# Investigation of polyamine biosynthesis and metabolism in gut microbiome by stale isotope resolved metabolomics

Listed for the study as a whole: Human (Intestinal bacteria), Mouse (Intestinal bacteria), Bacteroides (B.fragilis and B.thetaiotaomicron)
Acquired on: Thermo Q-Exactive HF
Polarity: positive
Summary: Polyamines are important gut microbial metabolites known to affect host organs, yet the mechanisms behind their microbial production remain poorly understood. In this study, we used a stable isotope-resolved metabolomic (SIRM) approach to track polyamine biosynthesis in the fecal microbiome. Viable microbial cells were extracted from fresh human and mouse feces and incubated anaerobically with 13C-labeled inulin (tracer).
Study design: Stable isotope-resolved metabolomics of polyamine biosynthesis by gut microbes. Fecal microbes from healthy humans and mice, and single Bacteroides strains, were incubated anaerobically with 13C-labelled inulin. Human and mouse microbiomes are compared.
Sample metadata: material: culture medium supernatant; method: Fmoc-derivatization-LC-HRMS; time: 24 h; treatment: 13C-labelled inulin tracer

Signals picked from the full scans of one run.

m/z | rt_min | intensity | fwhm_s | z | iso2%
91.0394 | 9.19 | 1.4e6 | 3 | - | -
102.1280 | 9.20 | 2.2e6 | 2 | - | -
241.0854 | 9.20 | 5.0e5 | 6 | 1 | -
98.5123 | 9.20 | 4.5e5 | 9 | - | -
130.1216 | 9.21 | 6.7e5 | 4 | - | -
130.2000 | 9.21 | 5.7e5 | 3 | - | -
124.0869 | 9.22 | 6.7e5 | 21 | - | -
131.1567 | 9.23 | 7.3e5 | 3 | - | -
136.0214 | 9.25 | 1.6e6 | 3 | - | -
302.2685 | 9.25 | 1.6e6 | 11 | 1 | -
104.0497 | 9.25 | 1.9e6 | 2 | 1 | -
79.0548 | 9.25 | 1.6e6 | 4 | 1 | -
227.2002 | 9.25 | 6.6e5 | 7 | - | -
114.0915 | 9.26 | 3.1e6 | 4 | - | -
102.1280 | 9.26 | 2.2e6 | 3 | - | -
116.0527 | 9.26 | 1.6e6 | 3 | - | -
209.1533 | 9.26 | 4.4e5 | 12 | - | -
136.0214 | 9.28 | 1.9e6 | 4 | - | -
81.0704 | 9.29 | 2.0e6 | 6 | - | -
116.0528 | 9.29 | 1.5e6 | 2 | - | -
130.1988 | 9.29 | 8.5e5 | 5 | - | -
163.0388 | 9.29 | 5.8e5 | 10 | - | -
79.0548 | 9.30 | 1.6e6 | 2 | - | -
80.0501 | 9.30 | 1.5e6 | 3 | - | -
111.1171 | 9.31 | 1.9e6 | 3 | - | -
114.0915 | 9.32 | 3.1e6 | 9 | - | -
136.0214 | 9.32 | 1.8e6 | 3 | - | -
116.0528 | 9.32 | 1.6e6 | 2 | - | -
79.0548 | 9.32 | 1.5e6 | 2 | - | -
131.1646 | 9.32 | 8.3e5 | 11 | - | -
131.1560 | 9.33 | 1.1e6 | 9 | - | -
130.1193 | 9.33 | 8.8e5 | 3 | - | -
130.1542 | 9.33 | 2.3e6 | 8 | - | -
199.1690 | 9.33 | 1.8e6 | 7 | - | -
115.0391 | 9.34 | 9.6e5 | 17 | - | -
130.1545 | 9.34 | 2.4e6 | 9 | - | -
91.0394 | 9.35 | 1.5e6 | 10 | - | -
111.1170 | 9.35 | 2.6e6 | 2 | 1 | -
224.1277 | 9.35 | 5.3e5 | 70 | - | -
130.1207 | 9.36 | 6.3e5 | 2 | - | -
130.1548 | 9.37 | 2.2e6 | 2 | - | -
118.0652 | 9.37 | 1.2e6 | 24 | - | -
357.2782 | 9.37 | 1.2e6 | 7 | 1 | -
101.0964 | 9.37 | 1.5e6 | 4 | 1 | -
113.0962 | 9.37 | 5.2e5 | 34 | - | -
130.1992 | 9.38 | 8.5e5 | 4 | - | -
88.1125 | 9.38 | 2.3e6 | 6 | - | -
136.0213 | 9.38 | 1.7e6 | 3 | - | -
116.0528 | 9.38 | 1.7e6 | 2 | - | -
116.0527 | 9.41 | 1.5e6 | 1 | 1 | -
81.0704 | 9.41 | 2.0e6 | 3 | - | -
359.1644 | 9.41 | 1.4e6 | 7 | - | -
130.1218 | 9.41 | 5.3e5 | 3 | - | -
87.0445 | 9.42 | 7.0e5 | 64 | - | -
376.1909 | 9.42 | 5.1e5 | 6 | 1 | -
130.1545 | 9.42 | 2.6e6 | 6 | - | -
102.1280 | 9.42 | 2.2e6 | 13 | - | -
80.0500 | 9.42 | 1.5e6 | 7 | - | -
130.1982 | 9.42 | 8.9e5 | 2 | - | -
91.0394 | 9.44 | 1.8e6 | 14 | - | -
136.0213 | 9.44 | 1.7e6 | 2 | - | -
130.1187 | 9.44 | 8.8e5 | 2 | - | -
137.1321 | 9.44 | 8.2e5 | 89 | - | -
130.1204 | 9.46 | 7.3e5 | 2 | - | -
88.1125 | 9.46 | 2.1e6 | 3 | - | -
81.0704 | 9.46 | 2.0e6 | 5 | - | -
79.0548 | 9.46 | 1.3e6 | 2 | - | -
108.0527 | 9.46 | 1.0e6 | 58 | - | -
89.0601 | 9.47 | 2.9e6 | 2 | - | -
104.0497 | 9.47 | 1.8e6 | 6 | - | -
130.1988 | 9.47 | 8.5e5 | 5 | 1 | -
116.0527 | 9.47 | 1.6e6 | 4 | 1 | 6
131.1564 | 9.49 | 1.3e6 | 1 | - | -
130.1543 | 9.50 | 2.6e6 | 6 | - | -
79.0548 | 9.50 | 1.4e6 | 5 | - | -
101.0964 | 9.50 | 1.4e6 | 12 | - | -
130.1183 | 9.50 | 7.7e5 | 3 | - | -
115.1118 | 9.50 | 1.0e6 | 85 | - | -
188.1067 | 9.50 | 4.8e5 | 7 | - | -
130.1195 | 9.52 | 8.2e5 | 2 | - | -
174.1275 | 9.52 | 4.4e5 | 7 | - | -
100.0841 | 9.53 | 5.9e5 | 93 | - | -
114.0915 | 9.54 | 3.0e6 | 2 | - | -
136.0213 | 9.54 | 1.8e6 | 10 | - | -
99.5125 | 9.54 | 5.6e5 | 20 | - | -
209.1533 | 9.54 | 1.1e6 | 6 | - | -
130.1989 | 9.54 | 8.3e5 | 4 | - | -
81.0704 | 9.55 | 2.2e6 | 4 | 1 | -
139.1115 | 9.55 | 1.5e6 | 15 | - | -
131.1560 | 9.55 | 1.2e6 | 4 | - | -
130.1543 | 9.56 | 2.5e6 | 9 | - | -
116.0527 | 9.56 | 1.6e6 | 31 | 1 | -
79.0548 | 9.56 | 1.5e6 | 2 | - | -
89.0601 | 9.57 | 3.0e6 | 5 | - | -
102.1280 | 9.57 | 2.0e6 | 2 | - | -
104.0497 | 9.62 | 2.3e6 | 2 | 1 | -
79.0548 | 9.62 | 1.7e6 | 14 | - | -
121.1013 | 9.62 | 6.1e5 | 55 | - | -
131.1559 | 9.62 | 1.2e6 | 1 | - | -
124.0869 | 9.63 | 6.0e5 | 7 | - | -
83.0860 | 9.63 | 5.2e5 | 51 | - | -
80.0500 | 9.65 | 1.5e6 | 12 | - | -
201.1635 | 9.65 | 4.6e5 | 7 | - | -
219.1740 | 9.65 | 4.7e5 | 11 | - | -
114.0915 | 9.66 | 3.0e6 | 3 | - | -
102.1280 | 9.66 | 2.4e6 | 23 | - | -
131.1560 | 9.66 | 1.2e6 | 6 | - | -
130.1990 | 9.66 | 8.8e5 | 4 | 1 | -
130.1685 | 9.67 | 4.7e5 | 7 | - | -
130.1543 | 9.68 | 2.7e6 | 5 | - | -
139.1116 | 9.68 | 1.4e6 | 81 | - | -
88.1125 | 9.69 | 2.3e6 | 15 | 1 | -
81.0704 | 9.69 | 2.0e6 | 7 | - | -
130.1187 | 9.70 | 9.6e5 | 3 | - | -
91.0394 | 9.70 | 1.3e6 | 4 | - | -
89.0601 | 9.71 | 2.7e6 | 2 | - | -
130.1543 | 9.71 | 2.6e6 | 6 | - | -
302.2684 | 9.73 | 4.5e5 | 6 | - | -
130.1183 | 9.73 | 8.7e5 | 2 | - | -
130.1975 | 9.74 | 7.5e5 | 2 | - | -
89.0602 | 9.75 | 2.9e6 | 4 | - | -
253.1793 | 9.76 | 5.0e5 | 7 | - | -
306.2423 | 9.77 | 6.3e5 | 6 | 1 | -
114.0915 | 9.78 | 3.0e6 | 11 | - | -
88.1125 | 9.78 | 2.4e6 | 11 | - | -
101.0964 | 9.79 | 1.3e6 | 5 | - | -
99.5125 | 9.79 | 5.9e5 | 15 | - | -
136.0213 | 9.81 | 1.7e6 | 5 | - | -
89.0601 | 9.82 | 2.8e6 | 4 | - | -
79.0548 | 9.82 | 1.3e6 | 3 | - | -
91.0394 | 9.82 | 1.3e6 | 3 | - | -
81.0704 | 9.83 | 1.7e6 | 4 | - | -
247.1900 | 9.83 | 5.2e5 | 6 | - | -
171.1377 | 9.83 | 1.2e6 | 8 | 1 | -
130.1547 | 9.84 | 2.6e6 | 9 | - | -
200.2005 | 9.84 | 8.3e5 | 8 | 1 | -
149.0594 | 9.84 | 5.0e5 | 8 | - | -
130.1993 | 9.85 | 9.3e5 | 2 | 1 | -
81.0704 | 9.86 | 1.7e6 | 2 | - | -
91.0394 | 9.86 | 1.3e6 | 2 | - | -
101.0964 | 9.86 | 1.2e6 | 7 | - | -
130.1183 | 9.86 | 8.9e5 | 2 | - | -
130.1977 | 9.87 | 8.1e5 | 2 | 1 | -
130.1543 | 9.87 | 2.9e6 | 5 | - | -
507.2272 | 9.87 | 8.1e5 | 7 | - | -
131.1560 | 9.88 | 1.3e6 | 6 | - | -
124.0869 | 9.89 | 6.8e5 | 10 | - | -
130.1987 | 9.89 | 9.7e5 | 3 | - | -
113.0962 | 9.90 | 4.8e5 | 9 | - | -
136.0213 | 9.90 | 1.6e6 | 5 | - | -
104.0497 | 9.90 | 1.5e6 | 1 | 1 | -
81.0704 | 9.91 | 1.7e6 | 2 | - | -
130.1191 | 9.93 | 9.2e5 | 3 | - | -
272.1276 | 9.93 | 5.3e5 | 4 | 1 | -
130.1542 | 9.94 | 2.8e6 | 9 | - | -
114.0914 | 9.94 | 2.8e6 | 1 | - | -
130.1203 | 9.95 | 8.7e5 | 2 | - | -
80.0500 | 9.95 | 1.6e6 | 12 | - | -
114.0915 | 9.96 | 2.9e6 | 4 | - | -
91.0394 | 9.96 | 1.2e6 | 5 | - | -
113.0962 | 9.96 | 4.4e5 | 26 | - | -
130.1990 | 9.97 | 9.8e5 | 4 | - | -
81.0704 | 9.98 | 2.0e6 | 5 | - | -
428.4454 | 9.98 | 1.1e6 | 11 | - | -
124.0869 | 9.98 | 7.3e5 | 6 | - | -
79.0548 | 9.98 | 1.4e6 | 7 | - | -
104.0497 | 9.99 | 2.2e6 | 4 | - | -
130.1185 | 9.99 | 9.2e5 | 2 | - | -
91.0394 | 9.99 | 1.3e6 | 2 | 1 | -
131.1560 | 10.00 | 1.3e6 | 2 | - | -
101.0964 | 10.01 | 1.2e6 | 12 | - | -
124.0868 | 10.01 | 5.9e5 | 1 | - | -
130.1206 | 10.02 | 4.5e5 | 1 | - | -
130.1988 | 10.03 | 9.4e5 | 4 | - | -
102.1280 | 10.05 | 2.6e6 | 12 | - | -
136.0213 | 10.05 | 1.6e6 | 9 | - | -
89.0601 | 10.06 | 2.4e6 | 2 | - | -
91.0394 | 10.06 | 1.2e6 | 7 | - | -
131.1560 | 10.06 | 1.3e6 | 7 | - | -
130.1548 | 10.08 | 2.8e6 | 9 | - | -
81.0704 | 10.08 | 1.7e6 | 2 | - | -
124.0869 | 10.08 | 6.2e5 | 4 | - | -
114.0915 | 10.13 | 2.7e6 | 3 | - | -
88.1125 | 10.14 | 2.5e6 | 8 | - | -
136.0213 | 10.14 | 1.5e6 | 3 | - | -
130.1989 | 10.14 | 1.1e6 | 5 | - | -
130.1225 | 10.14 | 5.1e5 | 8 | - | -
81.0704 | 10.15 | 1.8e6 | 6 | - | -
79.0548 | 10.15 | 1.3e6 | 36 | - | -
91.0394 | 10.15 | 1.2e6 | 3 | - | -
101.0964 | 10.15 | 1.2e6 | 5 | - | -
87.0809 | 10.17 | 6.6e5 | 69 | - | -
114.0915 | 10.18 | 2.8e6 | 4 | - | -
124.0869 | 10.18 | 6.6e5 | 7 | - | -
102.1280 | 10.19 | 2.6e6 | 3 | - | -
88.1125 | 10.19 | 2.3e6 | 1 | - | -
116.0527 | 10.20 | 1.5e6 | 69 | - | -
102.1280 | 10.22 | 2.6e6 | 3 | - | -
80.0500 | 10.22 | 1.6e6 | 20 | - | -
114.0914 | 10.23 | 2.8e6 | 1 | - | -
